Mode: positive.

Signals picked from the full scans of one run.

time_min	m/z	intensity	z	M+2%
2.51	378.698	3.9e3	-	-
2.51	413.169	3.7e3	-	-
2.51	269.126	8.8e3	-	-
2.51	504.596	4.8e3	-	-
2.51	147.035	3.7e3	-	-
2.52	316.054	2.4e4	-	-
2.52	198.939	1.8e4	-	-
2.52	188.918	1.3e4	-	-
2.52	429.254	8.6e3	-	-
2.52	216.949	4.2e3	-	-
2.52	480.258	3.8e3	-	-
2.52	558.282	3.7e3	-	-
2.52	391.723	1.3e4	2	-
2.52	255.945	1.2e4	-	-
2.52	395.238	1.2e4	2	-
2.52	120.080	7.9e3	-	-
2.52	597.311	5.9e3	-	-
2.52	118.064	4.6e3	-	-
2.52	597.636	4.6e3	3	-
2.53	552.609	7.9e3	3	-
2.53	388.683	5.6e3	-	-
2.53	389.185	4.6e3	-	-
2.53	803.314	4.1e3	-	-
2.53	383.191	3.9e3	-	-
2.53	530.889	3.9e3	3	-
2.53	236.073	3.6e3	-	-
2.53	517.905	1.1e4	3	-
2.53	784.347	9.7e3	2	-
2.53	535.883	9.4e3	3	-
2.53	402.166	7.9e3	2	-
2.53	490.212	6.2e3	3	-
2.53	402.414	6.0e3	-	-
2.53	488.285	5.9e3	-	-
2.53	776.360	5.6e3	-	-
2.53	512.250	5.4e3	-	-
2.53	388.934	5.2e3	2	-
2.53	617.328	4.4e3	-	-
2.53	631.339	3.7e3	-	-
2.54	594.803	1.5e4	2	-
2.54	437.753	1.2e4	2	-
2.54	409.521	7.7e3	3	-
2.54	295.128	5.8e3	-	-
2.54	521.269	5.2e3	-	-
2.54	400.130	4.4e3	-	-
2.54	613.780	4.1e3	-	-
2.54	874.491	3.8e3	-	-
2.54	560.258	2.1e4	3	-
2.54	820.901	1.7e4	2	-
2.54	839.876	7.7e3	2	-
2.54	263.138	7.1e3	-	-
2.54	456.725	5.9e3	-	-
2.54	130.158	5.7e3	-	-
2.54	305.154	3.6e3	-	-
2.54	430.177	3.3e3	-	-
2.55	507.285	1.7e4	2	-
2.55	656.326	8.1e3	2	-
2.55	528.787	6.1e3	2	-
2.55	831.895	5.8e3	2	-
2.55	220.063	4.8e3	-	-
2.55	547.606	4.8e3	3	-
2.55	572.906	4.3e3	-	-
2.55	471.217	4.0e3	-	-
2.55	449.760	4.0e3	2	-
2.55	573.232	3.7e3	-	-
2.56	344.228	1.7e4	-	-
2.56	667.322	5.3e3	2	-
2.56	384.238	4.9e3	2	-
2.56	372.220	3.9e3	2	-
2.56	634.342	3.5e3	2	-
2.56	481.224	2.2e4	2	-
2.56	365.157	4.5e3	-	-
2.56	333.801	4.3e3	3	-
2.56	580.800	4.2e3	-	-
2.57	378.156	8.9e3	3	-
2.57	464.847	5.9e3	-	-
2.57	519.249	5.2e3	2	-
2.57	544.485	5.0e3	-	-
2.57	653.319	4.2e3	-	-
2.57	545.087	4.2e3	-	-
2.57	547.757	2.3e4	2	-
2.57	379.241	7.9e3	2	-
2.57	695.361	6.7e3	2	-
2.57	544.889	6.5e3	-	-
2.57	476.557	5.0e3	3	-
2.57	680.608	3.5e3	-	-
2.57	566.729	3.5e3	2	-
2.58	358.208	9.4e3	2	-
2.58	544.686	9.3e3	-	-
2.58	491.751	7.7e3	2	-
2.58	454.243	5.3e3	-	-
2.58	118.122	4.8e3	-	-
2.58	400.244	4.6e3	-	-
2.58	218.977	3.9e3	-	-
2.58	434.255	3.6e3	2	-
2.58	437.230	3.6e3	-	-
2.58	436.980	3.5e3	-	-
2.58	404.246	9.2e3	-	-
2.58	559.353	7.7e3	-	-
2.58	581.812	6.6e3	2	-
2.58	627.848	5.3e3	2	-
2.58	504.595	4.3e3	3	-
2.59	602.248	7.2e3	2	-
2.59	603.793	4.4e3	-	-
2.59	414.485	3.9e3	-	-
2.59	402.502	3.5e3	-	-
2.59	363.441	3.4e3	-	-
2.59	471.596	1.9e4	3	-
2.59	401.838	1.9e4	3	-
2.59	246.170	1.5e4	-	-
2.59	386.734	6.2e3	2	-
2.59	380.964	5.7e3	-	-
2.59	706.885	4.3e3	-	-
2.59	329.709	4.0e3	-	-
2.59	507.957	3.8e3	-	-
2.59	594.275	3.7e3	-	-
2.59	363.159	3.3e3	-	-
2.60	456.232	1.1e4	-	-
2.60	710.512	6.4e3	-	-
2.60	381.221	5.2e3	-	-
2.60	834.410	3.7e3	3	-
2.60	515.799	3.4e3	-	-
2.60	710.079	2.5e4	-	-
2.60	709.937	2.3e4	-	-
2.60	710.221	2.0e4	-	-
2.60	828.085	1.9e4	-	-
2.60	709.795	1.7e4	-	-
2.60	554.759	1.5e4	2	-
2.60	452.729	1.3e4	2	-
2.60	710.366	1.3e4	-	-
2.60	828.424	1.1e4	-	-
2.60	272.936	6.2e3	-	-
2.60	621.201	5.3e3	-	-
2.60	993.509	5.2e3	-	-
2.60	828.756	4.9e3	-	-
2.60	993.308	3.8e3	-	-
2.60	314.805	3.6e3	-	-
2.60	382.824	3.5e3	-	-
2.60	834.244	3.4e3	3	-
2.60	507.612	3.4e3	-	-
2.61	653.066	1.9e4	2	-
2.61	827.920	1.4e4	3	-
2.61	461.175	1.2e4	3	-
2.61	690.750	9.3e3	2	-
2.61	621.322	8.6e3	-	-
2.61	435.541	7.9e3	3	-
2.61	709.649	7.4e3	1	-
2.61	345.878	5.7e3	-	-
2.61	621.574	5.6e3	-	-
2.61	453.510	5.0e3	-	-
2.61	993.704	5.0e3	-	-
2.61	827.756	4.8e3	-	-
2.61	473.486	4.6e3	3	-
2.61	455.849	4.6e3	-	-
2.61	591.768	3.7e3	2	-
2.61	993.909	3.4e3	-	-
2.61	516.291	2.4e4	2	-
2.61	460.834	1.8e4	-	-
2.61	443.755	9.1e3	1	-
2.61	664.294	9.0e3	-	-
2.61	336.393	8.1e3	2	-
2.61	682.764	6.9e3	2	-
2.61	336.645	6.2e3	-	-
2.61	357.177	5.9e3	3	-
2.61	569.783	4.0e3	2	-
2.61	443.862	3.8e3	-	-
2.61	477.664	3.7e3	-	-
2.61	346.136	3.6e3	-	-
2.61	331.891	3.4e3	-	-
2.61	517.301	3.4e3	-	-
2.62	605.332	1.8e4	2	-
2.62	403.890	1.3e4	3	-
2.62	416.540	6.2e3	3	-
2.62	397.889	4.8e3	-	-
2.62	444.263	4.7e3	-	-
2.62	429.237	4.0e3	2	-
2.62	663.380	1.9e4	2	-
2.62	455.239	1.1e4	3	-
2.62	341.683	8.2e3	2	-
2.62	341.931	6.5e3	-	-
2.62	608.308	5.0e3	2	-
2.63	383.898	1.2e4	3	-
2.63	575.340	8.6e3	2	-
2.63	508.773	8.5e3	2	-
2.63	343.739	4.6e3	-	-
2.63	553.769	4.3e3	-	-
2.63	508.279	3.8e3	-	-
2.63	682.356	3.8e3	-	-
2.63	343.233	1.1e4	-	-
2.63	507.616	7.8e3	3	-
2.63	285.203	7.4e3	-	-
2.63	416.725	5.2e3	-	-
2.63	118.065	4.7e3	-	-
2.63	380.969	4.0e3	-	-
2.63	513.243	3.8e3	2	-
2.64	500.597	1.1e4	3	-
2.64	725.398	7.9e3	2	-
2.64	502.556	5.8e3	-	-
2.64	530.281	4.8e3	2	-
2.64	752.822	4.5e3	2	-
2.64	448.734	3.4e3	-	-
